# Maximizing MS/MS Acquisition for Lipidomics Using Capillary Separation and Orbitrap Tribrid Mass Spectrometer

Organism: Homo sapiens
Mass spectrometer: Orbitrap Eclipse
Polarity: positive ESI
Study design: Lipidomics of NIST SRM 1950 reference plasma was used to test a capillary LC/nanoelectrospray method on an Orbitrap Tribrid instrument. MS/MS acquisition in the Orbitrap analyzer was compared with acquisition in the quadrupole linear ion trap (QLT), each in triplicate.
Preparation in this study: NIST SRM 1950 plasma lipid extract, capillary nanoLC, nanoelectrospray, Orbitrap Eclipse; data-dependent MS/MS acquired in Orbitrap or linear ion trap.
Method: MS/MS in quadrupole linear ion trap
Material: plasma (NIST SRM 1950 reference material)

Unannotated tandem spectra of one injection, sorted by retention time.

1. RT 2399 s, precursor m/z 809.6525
86.1131 7
146.8900 6
184.0181 100
185.0081 15
604.6010 5
626.6440 23
750.6121 13

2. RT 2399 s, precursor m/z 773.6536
102.1330 30
146.9170 5
184.0190 100
185.1140 7
268.9011 5
424.4781 4
424.8240 5
508.9850 7
512.6640 4
576.9460 6
649.5930 12
714.0180 9

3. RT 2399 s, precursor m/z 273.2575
56.9621 37
69.0940 32
94.9890 37
105.0261 36
109.1040 37
121.0340 26
133.0840 26
135.0070 37
146.9801 38
149.0890 30
161.0760 28
174.9550 28
213.1630 31
255.1030 100

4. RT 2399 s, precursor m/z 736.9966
384.7751 39
400.9580 22
426.7350 41
441.7210 24
468.6900 43
510.7160 38
511.1611 36
525.4410 26
525.9320 29
552.8710 31
553.1950 50
584.7500 36
619.9780 72
658.9490 100

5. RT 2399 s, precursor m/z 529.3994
57.0140 5
105.0490 14
184.1261 100
185.0420 29
369.3080 35
441.4751 6
453.2361 5
495.5220 6
512.3540 29
513.3521 6

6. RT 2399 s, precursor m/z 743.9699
74.0701 100
184.0560 57
427.9720 7
455.7560 17
471.0561 6
497.9240 10
511.9230 11
512.8771 21
513.3260 6
538.8900 13
539.9470 32
579.8651 7
621.4980 6
621.9180 24

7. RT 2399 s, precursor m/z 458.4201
71.0290 10
74.0130 10
88.0350 18
102.1170 8
121.1341 13
127.1421 100
139.1381 11
153.0650 14
181.1410 32
185.1270 13
199.0071 18
203.0800 47
308.1901 43
358.6530 10

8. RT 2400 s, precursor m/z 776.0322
386.6840 69
402.7890 53
428.7080 93
429.9061 52
471.8361 80
513.8950 100
514.3021 46
518.0820 44
556.3450 53
566.9410 55
582.0171 70
609.0060 81
707.7050 54
719.0240 70

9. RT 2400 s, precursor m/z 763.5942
184.1160 100
185.0741 49
186.0800 24
187.0380 6
286.1770 22
746.3630 11

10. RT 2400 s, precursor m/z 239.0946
56.9991 49
58.9150 18
73.0930 32
92.0800 19
94.9690 15
97.0320 35
106.0021 29
110.9970 19
119.0080 16
141.9780 24
158.0730 17
179.8740 16
194.1310 21
222.0430 100

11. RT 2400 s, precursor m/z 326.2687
56.9891 41
58.9460 100
71.0470 49
83.0510 11
85.0440 17
88.0320 30
88.9380 17
95.0571 11
117.1240 24
121.0110 38
165.0130 13
183.1390 42
241.9921 68
308.1971 21

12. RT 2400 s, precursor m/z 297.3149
54.9110 16
56.9231 48
69.0480 23
71.0291 14
73.0161 22
80.9890 16
83.0050 15
84.9800 15
91.1080 27
95.0720 16
97.1020 16
225.0770 33
227.0760 100
282.8491 23

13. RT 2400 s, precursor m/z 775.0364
183.9960 11
315.0251 7
315.3451 100
355.7180 7
383.8690 7
425.7560 8
467.8360 17
483.0590 8
509.8781 22
513.8190 13
541.9080 18
552.0200 6
604.9570 11
715.1061 21

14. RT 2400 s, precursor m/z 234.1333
44.9240 24
55.0241 22
56.9511 15
70.9960 12
83.0310 23
101.0321 12
111.0011 67
129.0640 10
155.0360 80
172.9960 97
199.0890 11
206.1100 12
216.1180 8
217.0730 100

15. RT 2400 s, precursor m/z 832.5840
86.0940 15
95.0740 9
146.9950 21
184.0390 91
299.0540 15
355.0750 38
533.4821 8
535.5441 30
537.5950 9
561.5630 19
573.5530 17
575.4490 16
649.5120 100
773.5870 49

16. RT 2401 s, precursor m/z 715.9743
385.7730 67
400.7110 27
426.7870 27
427.6630 46
442.8630 29
469.8910 77
483.9150 20
484.7890 36
511.8990 100
515.7910 49
543.9210 31
579.9930 71
592.9221 23
606.9380 51

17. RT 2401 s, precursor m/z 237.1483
55.0150 53
59.0461 98
69.0850 85
80.9840 74
83.0680 56
95.0800 85
105.0740 60
106.9930 58
121.0741 84
149.0760 72
161.0490 100
191.1190 53
219.1501 78
219.9310 95

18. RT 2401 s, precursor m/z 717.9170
184.1080 49
358.8390 29
386.8640 42
428.8030 67
429.2170 31
443.7790 45
470.8610 79
485.7531 57
512.9960 100
516.8290 34
523.8391 46
566.0421 33
580.9430 77
607.9130 37

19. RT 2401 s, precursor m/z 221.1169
57.0170 10
73.0500 100
74.0921 56
86.9880 6
88.1020 8
91.0220 93
92.0151 59
95.0100 8
96.0111 6
165.0490 7
165.9911 10
176.1211 7
180.2200 9
203.9071 6

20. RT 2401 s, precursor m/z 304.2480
56.9880 10
69.0181 49
73.0080 9
80.9840 12
99.0450 52
100.0701 10
111.1190 100
113.1051 24
117.0280 9
141.9560 9
143.0140 16
199.1190 6
214.9900 23
244.0410 7

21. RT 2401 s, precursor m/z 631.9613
265.1891 34
356.8871 32
357.7721 59
368.8430 33
396.6660 49
397.0900 54
397.7891 60
423.8130 44
424.1190 39
438.9160 36
466.0190 73
508.0020 75
522.8630 49
550.0490 100

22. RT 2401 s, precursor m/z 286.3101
54.9150 30
56.9980 100
80.9590 19
88.0300 25
99.1020 39
109.0060 18
123.1511 19
139.0401 29
143.1570 27
144.9551 34
163.0981 25
169.1121 19
218.9290 20
226.0270 21

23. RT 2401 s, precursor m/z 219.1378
54.9290 25
55.9480 10
83.0060 15
84.0411 20
100.0910 100
101.0680 19
102.0550 10
111.0090 34
111.9981 32
129.0730 11
154.8830 10
155.8970 41
174.0120 29
200.0471 9

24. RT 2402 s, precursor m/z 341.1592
54.9240 11
57.0381 12
68.9781 6
71.0960 8
72.9530 100
81.0211 8
85.1000 6
90.9980 90
95.0240 7
99.0900 59
109.0031 6
299.1060 5
323.1960 7
324.9211 42

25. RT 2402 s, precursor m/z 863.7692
184.2021 4
284.9571 4
297.0500 4
298.9830 2
354.8440 4
355.1820 3
359.0030 3
359.9440 2
561.5610 4
583.4270 13
599.4521 3
603.6581 2
621.5640 13
863.7720 100

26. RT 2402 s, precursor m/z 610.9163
149.0281 10
238.8130 10
284.9430 12
298.9490 22
299.9550 8
355.1140 56
356.0830 100
356.8070 9
468.7921 14
469.1020 9
483.9601 8
510.7710 9
511.0860 15
514.7040 7

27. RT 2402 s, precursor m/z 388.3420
56.9890 14
71.0780 16
73.0070 6
73.9671 4
101.0520 23
111.0260 59
129.0860 100
147.0531 53
225.9940 5
227.0750 6
227.9691 7
241.1640 5
284.9540 8
354.9490 13

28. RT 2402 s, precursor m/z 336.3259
56.9920 56
80.9200 51
85.0581 57
89.0050 59
95.1291 57
97.1350 56
99.9371 53
109.0860 45
123.1130 100
135.1270 49
137.0790 45
140.0510 43
148.9690 75
319.2931 99

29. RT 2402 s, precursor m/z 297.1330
54.9070 35
56.9961 31
68.9741 28
71.0391 11
72.9740 25
81.0330 18
83.1011 18
91.0590 26
95.1120 11
97.0440 16
225.0710 42
227.0690 100
229.0420 11
283.0820 22

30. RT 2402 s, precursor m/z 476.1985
88.0840 12
142.0811 100
149.0560 13
167.0250 11
222.0550 12
223.0561 15
224.0520 14
225.9110 14
240.0831 17
241.0970 14
296.1021 16
297.0290 16
298.0120 14
372.1380 25

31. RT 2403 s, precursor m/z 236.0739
55.9880 9
56.9391 29
58.0420 8
77.0410 11
95.0381 42
102.0930 9
104.0670 18
104.9570 12
132.9631 6
135.1151 5
141.0210 53
179.0421 7
180.1261 22
219.0050 100

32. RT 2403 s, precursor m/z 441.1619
69.0710 6
81.0120 7
95.0950 10
99.0710 100
109.0721 7
111.0520 6
158.9590 21
180.9660 9
315.1400 9
352.0870 48
356.8101 36
370.9190 6
381.3230 18
385.2331 8

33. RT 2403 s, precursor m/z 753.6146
184.0500 100
185.0670 25
186.1650 10
570.6340 5

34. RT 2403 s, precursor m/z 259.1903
54.9550 36
56.9810 33
95.0850 35
101.0480 60
111.1310 50
119.0370 23
121.0270 41
123.0400 100
129.0011 34
135.0710 29
146.9780 33
160.9831 22
175.2100 31
217.0350 33

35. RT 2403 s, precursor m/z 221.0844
56.9270 5
73.0350 17
75.0581 6
91.0860 20
93.0230 12
109.1420 4
121.1040 7
139.0190 5
149.0240 100
177.0440 7
208.9470 7

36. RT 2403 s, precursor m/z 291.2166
56.9130 45
71.0501 14
85.0251 19
95.0960 18
107.0781 14
108.9880 21
121.0691 100
123.0680 35
137.0540 15
161.1990 15
196.8930 35
213.0220 19
255.1070 17
273.0410 15

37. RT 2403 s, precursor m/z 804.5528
86.1200 17
146.9850 19
184.1021 26
313.2271 6
599.5370 14
607.4770 5
621.5480 100
745.5681 42

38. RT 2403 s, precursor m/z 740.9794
184.0360 100
185.0850 32
298.9861 25
439.3760 14
467.4761 41
481.3110 13
493.9450 31
495.4740 14
508.7961 21
523.6020 25
535.7980 38
617.8170 39
629.9341 13
740.9800 45

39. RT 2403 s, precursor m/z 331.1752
54.9330 8
56.9290 14
71.0351 9
81.0520 8
98.9700 100
107.9810 15
109.0730 9
117.0850 9
160.9991 8
174.8530 10
176.9901 9
228.9940 11
270.9800 8
313.1230 22

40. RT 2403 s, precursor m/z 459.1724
148.9621 68
159.0110 100
167.0150 58
167.9800 31
221.1071 42
222.0680 58
224.9570 80
226.0181 57
239.0201 93
240.0081 93
296.1330 24
299.0301 69
300.0760 71
383.3230 89

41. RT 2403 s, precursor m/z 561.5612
69.0141 61
70.9650 47
81.1100 100
83.1001 63
97.0471 75
109.1001 63
120.9990 32
123.0770 64
125.1091 46
135.1600 30
149.1220 41
163.0131 41
237.2150 43
543.4301 32

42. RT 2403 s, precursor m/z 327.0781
56.9370 7
72.9960 12
90.9620 5
99.0450 18
153.0441 6
154.0860 7
221.1131 59
225.1130 17
227.0101 10
233.9630 8
239.0981 100
310.2101 4

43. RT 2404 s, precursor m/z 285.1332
54.9620 34
57.0010 80
62.9260 31
71.0650 32
85.0860 29
88.9591 28
95.0400 47
99.0750 100
142.0410 60
143.0190 42
144.0300 56
160.9871 30
243.0400 28
268.9870 100

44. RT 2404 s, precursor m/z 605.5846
66.9550 5
71.0340 5
81.0921 9
83.0620 9
84.9900 6
123.1010 13
135.0150 7
137.1570 5
264.2320 5
265.2140 13
299.2940 78
346.3570 100
570.4841 89
570.8860 12

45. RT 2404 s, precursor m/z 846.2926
149.0130 28
167.0721 19
184.1290 20
221.0821 91
224.8260 47
225.2281 27
226.8360 24
239.0780 100
295.0470 65
298.9261 58
313.2610 24
369.1460 17
573.5991 23
575.6170 14

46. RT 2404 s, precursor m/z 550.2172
221.0940 11
222.0780 9
223.0710 11
224.9341 7
239.0961 12
240.0310 12
241.0180 10
242.1060 7
356.7841 47
372.0670 8
384.9840 89
426.7840 100
468.8480 68
510.9980 29

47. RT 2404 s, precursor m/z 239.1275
56.9260 31
59.0330 11
69.0650 15
72.9830 19
89.0130 26
90.9970 65
95.0301 26
97.0430 11
105.0490 31
121.1520 15
133.0530 15
137.1530 12
163.0750 12
221.0730 100

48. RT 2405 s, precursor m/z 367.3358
56.9830 8
58.9411 13
68.9710 5
71.0570 4
81.1090 6
83.0921 8
95.0790 6
111.0580 5
121.0841 5
159.0740 14
173.0780 5
175.0830 5
196.9980 100
241.1001 6

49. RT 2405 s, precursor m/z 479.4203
88.0291 27
142.1140 100
148.9900 21
166.9200 20
223.1530 21
224.0481 19
225.0840 26
226.9491 25
239.0840 25
241.0720 31
298.1411 21
301.1050 32
371.2551 18
372.0451 21

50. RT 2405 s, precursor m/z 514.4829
85.1070 4
88.0970 100
356.8220 33
384.6910 41
385.1111 21
385.4410 5
398.7671 11
399.8820 6
402.8000 8
426.7780 12
429.9831 6
430.7271 10
441.4611 6
458.4600 11

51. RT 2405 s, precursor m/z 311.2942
56.9970 10
69.0940 6
72.9980 22
83.0081 8
91.0411 23
123.1300 4
221.0260 90
225.0430 42
227.0100 9
239.0641 100

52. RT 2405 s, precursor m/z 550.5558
148.8961 20
167.0560 20
221.0410 71
225.0621 39
227.1111 8
237.1650 5
238.9810 100
295.0360 36
298.9820 36
313.1190 9
355.0180 12
369.1110 30
424.9090 9
550.5601 59

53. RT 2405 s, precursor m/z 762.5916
184.0560 100
185.0580 28
185.9950 11

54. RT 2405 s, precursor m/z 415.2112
71.0760 7
74.0471 9
85.0551 4
90.9170 6
101.0630 5
111.0260 7
119.0510 100
120.0311 66
128.9860 13
133.0920 5
255.0620 5
344.9641 5
346.0051 10
398.0171 4

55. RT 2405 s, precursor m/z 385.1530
72.9981 22
91.0061 30
148.9861 29
166.9400 18
221.0651 22
223.1070 36
225.0130 65
226.0421 27
226.9440 100
229.0070 19
239.1070 23
241.0330 53
299.0511 27
300.9890 27

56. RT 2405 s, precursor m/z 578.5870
67.0610 37
69.0720 76
80.9680 44
83.1011 61
94.9680 77
97.0190 100
111.1091 33
123.0071 38
135.1411 34
219.0720 41
237.2050 73
265.2170 39
335.2501 33
536.8120 38

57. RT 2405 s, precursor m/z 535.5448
68.9910 74
71.0110 62
81.0971 56
83.0191 64
95.0660 39
109.0820 62
111.0860 59
121.0930 100
125.1180 38
135.0410 41
149.0700 75
219.1380 93
225.0620 50
237.2280 96

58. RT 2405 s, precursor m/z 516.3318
85.0470 15
88.1100 4
89.0970 4
102.1421 100
119.1230 25
127.1220 8
135.0110 9
203.1511 5
250.2950 7
327.0940 13
355.2910 23
415.1880 6

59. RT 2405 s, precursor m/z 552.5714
148.9510 14
221.0210 10
222.9191 10
225.0851 10
239.1100 21
240.0260 8
241.0950 11
356.9490 12
371.2280 11
384.7071 100
426.8080 61
440.1501 18
468.7730 38
496.4020 33

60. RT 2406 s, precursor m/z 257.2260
57.0131 100
68.9980 45
71.0000 49
95.0420 40
107.9451 37
109.0240 33
121.0390 37
133.0020 42
142.1440 38
147.0660 38
159.0921 32
161.0590 34
183.0701 43
201.0840 48

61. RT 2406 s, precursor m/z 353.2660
56.9800 47
69.0130 36
71.0720 49
83.0060 40
95.0960 29
97.0200 62
98.9720 100
100.0830 58
109.0780 30
111.1431 55
123.0160 46
147.1650 28
233.1020 90
335.1561 55

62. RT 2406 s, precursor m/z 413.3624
56.9641 45
71.0050 39
85.0530 49
86.8900 17
101.0940 38
102.1060 32
111.0770 67
115.1341 19
129.0331 43
189.1500 33
301.1820 100
355.8230 19
357.3400 17
357.8030 55

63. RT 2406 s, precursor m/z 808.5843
86.0340 8
146.9460 8
184.0240 100
603.5261 8
625.5770 24
749.5360 12

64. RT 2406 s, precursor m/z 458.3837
56.9980 16
71.0361 13
73.9810 16
88.0790 55
102.0750 13
127.0400 100
153.1111 23
181.0020 47
185.0931 25
194.1751 14
198.9280 23
203.0410 61
308.3160 90
315.0580 14

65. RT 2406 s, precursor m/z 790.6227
184.0850 100
185.1280 22
186.0200 16
731.4930 14

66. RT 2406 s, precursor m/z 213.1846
54.9211 59
57.0160 71
68.9581 100
82.9821 31
94.9910 22
97.0680 37
99.1100 49
109.0221 24
111.0110 21
125.9921 34
137.0601 18
141.0710 43
156.9931 27
171.1440 22

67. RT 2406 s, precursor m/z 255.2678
54.9850 32
56.9670 100
69.0621 97
71.0540 46
83.0780 44
95.0640 50
99.0480 32
109.1020 55
111.1190 38
114.0320 37
125.1381 35
142.1130 56
195.0910 45
199.0961 69

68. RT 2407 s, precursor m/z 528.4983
102.8650 5
104.0051 57
123.0391 6
184.0670 100
201.9280 6
403.9070 5
473.3910 5
511.1610 7
511.4740 10

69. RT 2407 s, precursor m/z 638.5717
95.0181 14
337.2420 8
339.2440 100
415.0721 12
429.4441 7
444.5440 15
445.0101 9
485.9971 9
501.0951 7
514.7230 10
526.2060 13
582.2990 15
603.5551 45
620.6530 14

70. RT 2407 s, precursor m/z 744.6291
73.9960 15
184.0381 100
428.7950 11
455.4840 7
455.9280 9
469.7220 7
470.9720 6
497.7560 10
511.6810 6
512.8571 25
539.9270 36
603.4960 24
621.7711 21
622.1620 10

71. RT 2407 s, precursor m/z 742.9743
355.7171 12
411.5051 20
411.9271 37
426.9601 18
452.7701 13
453.7990 30
468.7971 36
482.9700 13
495.8270 59
510.8061 72
524.8890 12
537.9530 100
578.0200 18
619.8961 92

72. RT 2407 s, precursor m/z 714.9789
355.7680 53
383.7420 90
398.8110 36
425.8451 100
440.7401 45
467.9110 97
482.7570 40
509.9531 100
513.8430 55
541.9700 42
563.8890 29
578.0220 87
590.9230 32
605.0200 72

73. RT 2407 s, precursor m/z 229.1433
54.9411 24
56.9721 10
69.0411 48
72.9990 6
83.0220 10
95.1260 11
100.0670 100
108.0921 11
109.1110 11
114.1151 37
115.0321 26
142.0111 6
151.0091 12
211.1060 8

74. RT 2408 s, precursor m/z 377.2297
56.9230 15
81.1150 10
104.9540 15
128.9480 10
135.1501 16
164.1140 12
179.0220 15
185.0130 13
201.1160 11
277.1660 10
320.1451 10
334.9650 18
336.1550 100
361.2000 10

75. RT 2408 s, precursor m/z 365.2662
57.0270 76
71.0260 30
81.0310 78
85.0990 38
88.0960 43
109.0561 30
123.1430 51
197.1221 94
209.0971 38
227.0931 61
277.3380 28
305.3250 71
322.8971 61
347.1581 100

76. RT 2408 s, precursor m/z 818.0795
184.1001 86
185.2140 29
341.2700 23
356.6910 45
400.6681 32
426.9270 39
468.8650 25
479.7131 30
483.6971 25
510.8810 100
526.1260 23
526.9760 81
537.9660 38
553.0610 87

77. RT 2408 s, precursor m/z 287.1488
54.9310 34
56.9681 14
69.0040 52
81.1030 19
84.9900 22
95.0680 30
99.0390 100
111.0790 37
117.0760 20
123.0071 20
160.9381 16
171.0441 27
227.0201 18
269.2080 36

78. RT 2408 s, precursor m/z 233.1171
57.0210 100
81.0990 17
95.0630 26
105.0161 17
107.0671 28
130.9701 15
135.0920 29
149.0340 21
163.1521 19
177.0851 34
178.0630 23
187.0371 25
191.1131 27
215.1460 22

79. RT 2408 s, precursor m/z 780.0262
85.9550 23
88.0040 23
184.0311 92
400.6740 22
470.9750 23
514.7650 38
518.9290 30
543.7650 25
569.1880 19
575.5180 38
597.5740 100
609.8500 31
613.1840 23
720.0181 31

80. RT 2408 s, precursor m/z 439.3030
56.9201 10
89.1170 5
94.9390 7
113.0350 4
120.9660 6
327.0880 89
379.2951 12
383.1631 100
421.3230 6

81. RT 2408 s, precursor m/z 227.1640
54.9691 100
57.0220 5
69.0901 6
72.9570 20
83.0670 51
95.0831 6
107.0171 4
121.1320 5
209.0720 9

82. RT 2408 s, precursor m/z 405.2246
56.9430 64
71.0730 100
99.1070 32
149.0670 62
221.0331 32
223.0460 47
227.0640 62
228.0340 49
242.2650 34
297.0480 68
298.1230 42
300.0081 39
302.1150 45
363.2640 54

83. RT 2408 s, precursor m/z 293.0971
57.0020 9
58.9631 5
83.0240 5
100.9420 57
123.0380 100
149.0270 18
177.0241 5
191.0631 5
193.1780 5
197.0110 13
209.0430 5
223.2540 4
237.0731 5
251.2000 5

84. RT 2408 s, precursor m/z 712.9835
381.6871 39
382.0950 40
423.8830 31
438.8061 28
465.8590 45
480.8791 42
506.8260 32
507.8880 100
511.9060 49
512.5480 24
539.8181 41
561.9510 24
575.9730 58
602.8880 42

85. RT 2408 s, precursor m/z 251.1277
57.0020 13
58.9141 100
95.0721 8
99.0060 27
105.0930 5
120.0950 9
120.9811 6
135.0970 4
148.9210 33
153.0560 9
174.9680 5
191.0740 5
195.1610 7
233.0530 16

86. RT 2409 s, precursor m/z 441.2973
56.9430 6
83.0670 5
95.0070 5
97.0450 5
99.0500 100
159.0761 11
180.9961 6
265.1371 4
352.0591 30
381.2860 15
423.1050 5

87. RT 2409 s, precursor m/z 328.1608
56.9470 9
70.9950 5
73.0500 6
85.0621 5
90.9960 8
99.0070 16
111.1340 5
123.1291 5
221.0511 80
225.0520 31
226.9920 6
233.1220 6
234.0880 6
239.0220 100

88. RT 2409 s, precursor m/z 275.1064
56.9030 14
95.0380 14
104.9970 100
107.0911 17
109.0890 17
121.0551 11
123.0731 29
148.9211 10
163.0740 11
197.0370 48
201.1460 15
219.1490 13
229.0331 9
257.1870 30

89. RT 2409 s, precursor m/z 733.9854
183.9720 100
184.9551 29
384.8920 50
427.1320 26
441.7930 59
454.7141 21
468.9571 86
510.8750 66
514.9451 50
526.9120 40
529.6221 22
542.7861 56
579.0400 25
591.8931 24

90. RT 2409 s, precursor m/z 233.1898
56.9470 100
58.9551 19
69.0901 27
104.9691 28
106.9611 20
108.9400 25
134.9621 39
159.1381 23
162.9720 19
177.1060 54
178.0471 20
190.9880 23
205.0970 28
215.1410 26

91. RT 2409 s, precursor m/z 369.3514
56.9841 17
71.0910 22
73.0670 27
91.0591 26
101.0841 44
111.0490 72
129.0211 100
147.0090 45
148.9940 8
167.0081 8
285.0100 45
301.0660 10
355.1110 16
357.8101 22
